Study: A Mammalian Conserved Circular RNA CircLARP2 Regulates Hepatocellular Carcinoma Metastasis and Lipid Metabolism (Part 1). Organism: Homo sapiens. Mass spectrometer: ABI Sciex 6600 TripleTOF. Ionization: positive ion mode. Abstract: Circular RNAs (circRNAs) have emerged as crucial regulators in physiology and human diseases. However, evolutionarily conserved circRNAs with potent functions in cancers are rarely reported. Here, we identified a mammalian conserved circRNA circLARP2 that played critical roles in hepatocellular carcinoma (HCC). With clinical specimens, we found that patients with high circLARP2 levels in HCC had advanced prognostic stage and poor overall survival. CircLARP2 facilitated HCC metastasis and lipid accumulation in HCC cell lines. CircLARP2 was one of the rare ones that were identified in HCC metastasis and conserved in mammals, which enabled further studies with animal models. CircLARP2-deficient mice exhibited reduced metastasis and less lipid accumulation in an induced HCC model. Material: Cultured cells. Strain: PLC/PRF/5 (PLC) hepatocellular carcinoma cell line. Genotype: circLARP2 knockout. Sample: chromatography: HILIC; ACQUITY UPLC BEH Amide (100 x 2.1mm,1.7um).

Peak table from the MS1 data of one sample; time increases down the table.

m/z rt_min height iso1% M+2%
621.473 5.46 4.2e3 - -
809.937 5.46 3.8e3 41 -
964.951 5.46 3.6e3 - -
266.113 5.46 3.4e3 - -
874.962 5.46 3.3e3 - -
800.946 5.46 3.3e3 - -
710.956 5.46 3.0e3 - -
1002.466 5.46 3.0e3 - -
833.960 5.46 2.8e3 - -
1043.465 5.46 2.7e3 - -
715.453 5.46 2.7e3 - -
1095.954 5.46 2.6e3 43 -
1013.946 5.46 2.6e3 - -
1177.950 5.46 2.5e3 - -
920.454 5.46 2.4e3 91 -
744.970 5.46 2.3e3 - -
698.980 5.46 2.3e3 - -
150.998 5.46 2.1e3 - -
579.967 5.48 1.5e4 17 -
632.949 5.48 9.5e3 - -
714.950 5.48 9.1e3 - -
673.950 5.48 8.1e3 - -
837.956 5.48 7.5e3 71 -
960.960 5.48 7.2e3 - -
497.967 5.48 7.0e3 - -
882.955 5.48 4.4e3 52 -
580.470 5.48 4.4e3 58 -
450.976 5.48 4.1e3 - -
931.942 5.48 3.6e3 44 -
554.941 5.48 3.3e3 - -
879.462 5.48 3.2e3 - -
181.007 5.48 3.1e3 - -
751.960 5.48 3.0e3 - -
255.094 5.48 3.0e3 - -
262.983 5.48 2.7e3 - -
590.989 5.48 2.5e3 - -
513.411 5.48 2.4e3 - -
860.977 5.48 2.2e3 - -
1025.919 5.48 2.1e3 - -
719.965 5.48 2.1e3 - -
